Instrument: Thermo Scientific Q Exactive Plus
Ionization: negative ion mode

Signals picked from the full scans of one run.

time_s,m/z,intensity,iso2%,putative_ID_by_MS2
830,311.2017,1.0e6,-,C21H27O2-
831,347.1716,1.1e7,6,
831,386.1825,1.5e6,4,
832,250.1450,2.4e6,-,
834,475.3428,1.8e6,5,C29H47O5-
835,353.2122,1.2e6,3,C23H29O3-
837,299.2590,6.6e7,2,
837,367.2464,2.9e6,3,
837,84.0090,1.4e6,-,
837,599.5254,1.3e6,-,
838,521.3305,1.7e6,4,
838,483.2420,4.4e6,3,
839,389.2697,1.9e6,-,C24H37O4-
840,479.3013,1.2e6,11,
841,368.2806,3.7e6,3,
842,311.1687,1.4e6,2,
842,116.9285,1.2e6,-,
846,112.9856,4.0e6,-,
851,84.0091,9.8e5,-,
851,271.2279,1.1e6,-,C16H31O3-
852,305.1757,6.8e6,2,C18H25O4-
853,477.3431,9.8e5,4,
856,403.2853,9.7e5,4,
859,481.2992,3.2e6,4,
861,84.0090,1.5e6,-,
861,116.9285,1.1e6,-,
862,115.9207,1.4e6,-,
864,116.9285,9.5e5,-,
866,271.2280,1.1e6,1,C16H31O3-
866,623.4162,1.4e6,8,C35H59O9-
870,84.0091,2.7e6,1,
870,115.9206,1.8e6,-,
870,144.9234,9.4e5,-,
873,84.0091,1.5e6,-,
875,106.0410,1.7e6,-,
876,339.2327,1.6e7,3,
876,481.2991,1.4e7,3,
884,112.9855,3.2e6,-,
884,84.0090,2.1e6,-,
884,607.3847,1.2e6,8,C34H55O9-
887,84.0091,2.2e6,-,
887,100.9335,2.2e6,-,
888,116.9284,1.5e6,-,
888,115.9206,2.8e6,-,
888,84.0090,2.3e6,-,
888,293.1791,2.1e6,4,
888,144.9233,1.6e6,3,
889,100.9335,2.5e6,-,
890,84.0090,1.9e6,-,
894,115.9206,1.7e6,-,
897,84.0090,1.6e6,-,
901,84.0090,1.7e6,-,
903,112.9855,3.8e6,-,
903,84.0090,1.6e6,-,
905,106.0410,1.2e6,-,
911,106.0410,1.7e6,-,
911,84.0091,1.7e6,-,
914,84.0090,1.9e6,-,
914,144.9234,1.2e6,-,
915,115.9206,2.6e6,-,
915,100.9335,1.8e6,-,
915,325.1842,1.1e6,4,
918,84.0090,1.8e6,-,
918,106.0410,1.4e6,-,
919,84.0091,1.7e6,-,
921,115.9207,2.3e6,-,
922,459.3480,1.4e6,5,
924,84.0091,1.7e6,-,
925,84.0091,1.5e6,-,
925,100.9335,1.2e6,-,
926,106.0410,1.8e6,-,
928,106.0409,2.7e6,-,
929,84.0091,1.6e6,-,
933,106.0409,1.1e6,-,
935,84.0090,1.7e6,-,
940,84.0089,1.1e6,-,
940,106.0409,1.1e6,-,
940,84.0091,1.2e6,-,
941,84.0090,1.4e6,-,
942,106.0409,1.0e6,-,
946,84.0090,1.1e6,-,
946,106.0410,1.0e6,-,
949,112.9855,1.6e6,-,
950,84.0091,1.3e6,-,
955,84.0090,1.5e6,-,
960,84.0090,1.6e6,1,
960,106.0410,1.1e6,-,
964,106.0410,1.1e6,-,
965,465.3042,2.7e6,4,
965,115.9206,1.7e6,3,
965,100.9335,1.0e6,-,
966,591.3900,2.6e6,8,
969,84.0090,1.5e6,-,
972,84.0090,1.6e6,-,
972,106.0410,2.0e6,-,
972,112.9855,1.2e6,-,
976,84.0090,1.5e6,-,
978,106.0410,1.3e6,-,
979,84.0091,1.4e6,-,
981,84.0090,1.5e6,-,
985,84.0090,1.5e6,-,
985,106.0410,1.8e6,-,
988,84.0091,1.5e6,-,
990,106.0410,1.0e6,-,
993,106.0410,1.6e6,-,
995,84.0090,1.5e6,-,
996,106.0410,1.7e6,-,
998,84.0091,1.6e6,-,
999,84.0091,1.5e6,-,
1000,106.0410,1.1e6,-,
1001,84.0090,1.4e6,-,
1003,112.9856,1.5e6,-,
1005,106.0410,1.2e6,-,
1006,84.0091,1.3e6,-,
1007,112.9855,1.6e6,-,
1008,106.0410,2.4e6,-,
1011,84.0090,1.4e6,-,
1014,115.9206,9.8e5,-,
1016,84.0091,1.5e6,-,
1017,106.0410,2.3e6,-,
1017,84.0091,1.7e6,-,
1022,84.0091,1.1e6,-,
1031,84.0091,1.1e6,-,
1032,84.0090,1.3e6,-,
1033,112.9855,2.7e6,-,
1034,106.0410,1.1e6,-,
1034,84.0090,1.2e6,-,
1040,115.9207,1.5e6,-,
1042,106.0410,1.7e6,-,
1045,124.0015,1.6e6,1,
1051,106.0410,1.3e6,-,
1057,106.0410,1.4e6,-,
1058,112.9856,3.3e6,-,
1061,84.0091,9.6e5,-,
1062,100.9336,9.5e5,-,
1063,106.0411,1.2e6,-,
1063,84.0091,1.1e6,-,
1065,84.0091,1.0e6,-,
1071,106.0410,9.5e5,-,
1073,84.0091,9.6e5,-,
1076,106.0411,1.3e6,-,
1079,100.9336,1.7e6,-,
1080,84.9907,1.0e6,-,
1081,106.0410,2.7e6,-,
1082,100.9336,2.6e7,-,
1082,115.9207,1.4e7,-,
1082,144.9234,1.2e7,1,
1082,101.9337,2.8e6,-,
1082,183.9344,2.2e6,-,
1082,99.9258,2.0e6,-,
1082,116.9209,1.6e6,-,
1082,145.9236,1.3e6,-,
1082,98.9392,1.2e6,-,
1082,141.9238,1.0e6,-,
1082,112.9856,1.1e8,-,
1082,134.8947,5.2e6,-,
1082,146.9659,1.9e6,-,
1082,136.8917,1.6e6,-,
1082,479.2839,1.4e6,-,
1082,197.9632,1.3e6,-,
1082,129.9758,1.2e6,-,
1082,479.3202,1.1e6,-,
1082,101.9808,1.0e6,-,
1083,465.3045,1.0e7,3,
1083,102.9569,4.2e6,-,
1083,481.2998,1.7e6,-,
1083,280.1248,1.6e6,-,
1083,306.9194,1.5e6,-,
1083,104.9539,1.4e6,-,
1083,238.9319,1.3e6,-,
1083,300.1404,1.3e6,-,
1083,265.1481,1.3e6,-,
1083,281.1327,1.2e6,-,
1083,94.9251,1.1e6,-,
1083,339.2001,1.1e6,-,
1083,325.1845,1.1e6,5,
1084,248.9606,1.1e7,1,
1084,316.9480,9.7e6,-,
1084,384.9355,6.0e6,-,
1084,180.9732,5.5e6,-,
1084,452.9229,4.9e6,-,
1084,132.8679,4.0e6,-,
1084,134.8654,3.6e6,-,
1084,520.9105,3.3e6,-,
1084,231.9319,2.8e6,-,
1084,588.8979,2.6e6,-,
1084,656.8853,1.5e6,-,
1084,467.2783,1.1e6,-,
1084,136.8631,1.1e6,-,
1084,299.9193,9.9e5,-,
1086,162.8392,3.7e6,49,
1087,160.8423,6.5e6,-,
1087,197.8082,5.5e6,-,
1087,205.8400,2.2e6,-,
1087,207.8370,2.1e6,-,
1093,190.9287,1.4e6,-,
1094,116.9286,3.1e6,-,
1106,112.9857,1.6e6,-,
1108,112.9857,1.5e6,-,
1109,146.9661,1.0e6,-,
1114,112.9857,1.2e6,-,
1123,112.9857,1.1e6,-,
1131,112.9857,1.0e6,-,
